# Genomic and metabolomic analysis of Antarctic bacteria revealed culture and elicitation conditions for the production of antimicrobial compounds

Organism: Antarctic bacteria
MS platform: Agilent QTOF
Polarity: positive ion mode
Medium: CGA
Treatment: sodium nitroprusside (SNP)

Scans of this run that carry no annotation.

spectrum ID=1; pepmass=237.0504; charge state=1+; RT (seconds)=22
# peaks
62.9851 / 7
124.0890 / 6
137.0173 / 29
144.9859 / 4
152.0728 / 11
222.1067 / 18
237.0488 / 100
//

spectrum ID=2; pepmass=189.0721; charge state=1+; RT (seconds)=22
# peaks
58.0649 / 6
133.0639 / 10
144.1018 / 5
146.0746 / 6
148.0932 / 4
160.0959 / 25
164.1186 / 6
171.9905 / 6
177.7838 / 7
189.0715 / 100
//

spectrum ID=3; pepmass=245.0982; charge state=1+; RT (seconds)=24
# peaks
84.0429 / 9
130.9980 / 14
146.0666 / 10
146.9706 / 5
147.0422 / 12
172.1161 / 7
181.0991 / 17
188.1369 / 19
216.9791 / 11
245.1019 / 100
//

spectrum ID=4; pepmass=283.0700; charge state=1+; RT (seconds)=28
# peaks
156.9775 / 6
219.0753 / 6
220.0728 / 5
222.0059 / 1
233.0229 / 2
237.8383 / 1
241.0211 / 3
241.0393 / 5
267.0358 / 3
283.0715 / 100
//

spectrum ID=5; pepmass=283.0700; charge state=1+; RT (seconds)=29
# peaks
123.9896 / 21
142.0891 / 45
160.0770 / 29
203.0565 / 17
212.9207 / 20
219.0734 / 36
221.0851 / 21
242.0257 / 18
253.0416 / 18
283.0695 / 100
//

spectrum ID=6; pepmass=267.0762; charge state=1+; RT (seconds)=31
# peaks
176.0604 / 3
203.0759 / 17
204.0837 / 4
267.0771 / 100
//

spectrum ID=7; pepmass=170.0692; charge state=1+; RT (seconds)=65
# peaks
68.0197 / 28
69.0301 / 45
71.0056 / 27
85.0088 / 17
86.0292 / 100
91.0206 / 14
98.0165 / 12
99.0179 / 11
124.0280 / 19
126.0081 / 16
//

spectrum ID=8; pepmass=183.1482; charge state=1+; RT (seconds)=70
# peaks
70.0619 / 74
71.0829 / 10
106.0613 / 10
110.0543 / 13
126.1223 / 12
138.1248 / 74
149.0919 / 10
153.0521 / 13
155.1507 / 74
183.1461 / 100
//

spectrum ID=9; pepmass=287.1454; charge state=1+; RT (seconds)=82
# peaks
112.1053 / 5
171.0447 / 4
213.9943 / 2
270.0295 / 4
271.0987 / 2
287.1442 / 100
//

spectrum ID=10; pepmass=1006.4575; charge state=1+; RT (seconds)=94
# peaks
298.3292 / 1
326.3033 / 1
353.0965 / 1
359.1911 / 1
672.1829 / 1
769.2010 / 1
800.2585 / 1
965.9477 / 2
999.9064 / 2
1006.4608 / 100
//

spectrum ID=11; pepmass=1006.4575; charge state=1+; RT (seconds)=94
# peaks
169.0773 / 5
359.2080 / 4
480.2603 / 3
665.1462 / 3
707.3605 / 4
723.2025 / 3
767.3740 / 3
771.4293 / 5
903.3491 / 3
1006.4588 / 100
//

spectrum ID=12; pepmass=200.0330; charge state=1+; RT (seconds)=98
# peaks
87.0960 / 7
116.0517 / 7
125.0694 / 9
155.0792 / 9
172.0401 / 22
173.0412 / 9
174.0219 / 5
183.1189 / 6
184.0721 / 13
200.0326 / 100
//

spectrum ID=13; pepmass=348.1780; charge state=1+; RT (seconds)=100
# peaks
205.1368 / 3
259.1067 / 6
267.0817 / 5
279.0974 / 3
297.2341 / 4
306.2052 / 3
323.1757 / 4
330.1721 / 3
330.2198 / 5
348.1819 / 100
//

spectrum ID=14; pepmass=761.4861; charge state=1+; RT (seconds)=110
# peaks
171.8895 / 2
226.0542 / 2
253.2347 / 2
404.2328 / 2
418.1385 / 6
439.2908 / 3
649.3600 / 2
669.6895 / 2
759.0703 / 3
761.4899 / 100
//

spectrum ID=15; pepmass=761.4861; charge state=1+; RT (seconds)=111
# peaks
140.0697 / 3
187.0527 / 4
384.1093 / 8
404.0245 / 4
404.1772 / 3
485.1903 / 8
523.4830 / 8
644.3561 / 3
683.3106 / 4
761.4880 / 100
//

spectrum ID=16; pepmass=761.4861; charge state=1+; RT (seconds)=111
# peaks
86.0990 / 4
123.0428 / 4
124.0443 / 7
164.0757 / 3
355.1754 / 4
394.2328 / 10
502.3172 / 4
605.3658 / 4
758.8185 / 4
761.4870 / 100
//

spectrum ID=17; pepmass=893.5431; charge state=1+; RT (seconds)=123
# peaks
372.2122 / 1
546.3664 / 1
777.3314 / 1
788.0417 / 1
836.3405 / 1
876.5216 / 1
893.5463 / 100
//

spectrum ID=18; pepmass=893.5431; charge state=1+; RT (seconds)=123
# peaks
198.0815 / 1
343.1175 / 1
430.2427 / 1
502.3324 / 1
513.0611 / 1
558.2237 / 1
614.1533 / 1
724.8410 / 1
747.4719 / 1
893.5470 / 100
//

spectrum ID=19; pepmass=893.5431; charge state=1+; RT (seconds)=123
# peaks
121.0354 / 2
254.0004 / 2
359.2058 / 1
377.2404 / 1
422.2548 / 2
526.2902 / 2
716.4637 / 2
777.4545 / 2
875.5228 / 1
893.5460 / 100
//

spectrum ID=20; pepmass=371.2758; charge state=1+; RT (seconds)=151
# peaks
131.7355 / 2
158.2068 / 1
371.2802 / 100
//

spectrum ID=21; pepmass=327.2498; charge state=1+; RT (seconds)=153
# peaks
57.0810 / 100
58.0763 / 9
59.0503 / 5
70.0768 / 53
71.0976 / 16
88.0884 / 64
97.1143 / 4
102.1027 / 7
106.1017 / 17
268.3111 / 5
//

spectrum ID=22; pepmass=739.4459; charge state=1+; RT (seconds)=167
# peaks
198.9686 / 4
242.2846 / 6
449.2751 / 4
523.4783 / 15
524.4627 / 5
600.3099 / 3
612.2808 / 6
685.2387 / 4
723.4515 / 4
739.4521 / 100
//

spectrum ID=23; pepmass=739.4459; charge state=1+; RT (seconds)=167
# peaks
57.0309 / 19
59.0610 / 18
198.9727 / 28
229.2409 / 17
339.0880 / 13
381.2587 / 11
523.4702 / 68
524.4714 / 15
735.4763 / 15
739.4474 / 100
//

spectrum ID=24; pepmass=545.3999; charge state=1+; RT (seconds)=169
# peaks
71.0827 / 9
89.0595 / 11
197.1402 / 7
231.1177 / 7
259.2844 / 7
300.2592 / 14
347.2251 / 6
348.2226 / 8
529.3831 / 7
545.4072 / 100
//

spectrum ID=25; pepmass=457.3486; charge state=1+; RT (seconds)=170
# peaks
81.0686 / 22
85.0654 / 16
105.0689 / 32
133.1047 / 33
201.1991 / 18
247.2012 / 7
280.2559 / 21
286.2484 / 8
405.2445 / 12
457.3477 / 100
//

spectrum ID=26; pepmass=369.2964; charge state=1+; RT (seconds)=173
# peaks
106.0839 / 7
352.3704 / 3
369.2964 / 100
//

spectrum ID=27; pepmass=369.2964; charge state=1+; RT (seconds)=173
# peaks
70.0619 / 3
85.0980 / 12
88.0813 / 12
106.0842 / 100
109.0282 / 21
116.0663 / 25
121.1024 / 11
369.2968 / 91
//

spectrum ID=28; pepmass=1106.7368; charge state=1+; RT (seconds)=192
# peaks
89.9436 / 2
333.0413 / 1
600.4958 / 1
647.3688 / 2
941.6608 / 1
959.6372 / 1
964.5258 / 1
1010.3458 / 1
1046.1548 / 1
1106.7421 / 100
//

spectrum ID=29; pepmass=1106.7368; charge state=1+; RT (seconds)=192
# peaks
246.7999 / 2
399.8164 / 1
661.3911 / 2
693.3345 / 1
870.6233 / 1
959.6818 / 1
1062.7422 / 1
1091.0836 / 1
1092.7858 / 1
1106.7438 / 100
//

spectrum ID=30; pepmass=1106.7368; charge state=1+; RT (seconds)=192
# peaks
430.9267 / 2
614.3623 / 2
661.3813 / 2
797.4651 / 1
820.4459 / 2
838.4653 / 2
959.6649 / 3
1052.7963 / 2
1103.7739 / 2
1106.7446 / 100
//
